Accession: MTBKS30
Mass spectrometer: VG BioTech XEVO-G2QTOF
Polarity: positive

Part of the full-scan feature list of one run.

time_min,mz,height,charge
11.02,89.507,1.1e3,-
11.02,113.964,2.1e2,-
11.02,68.994,1.1e2,-
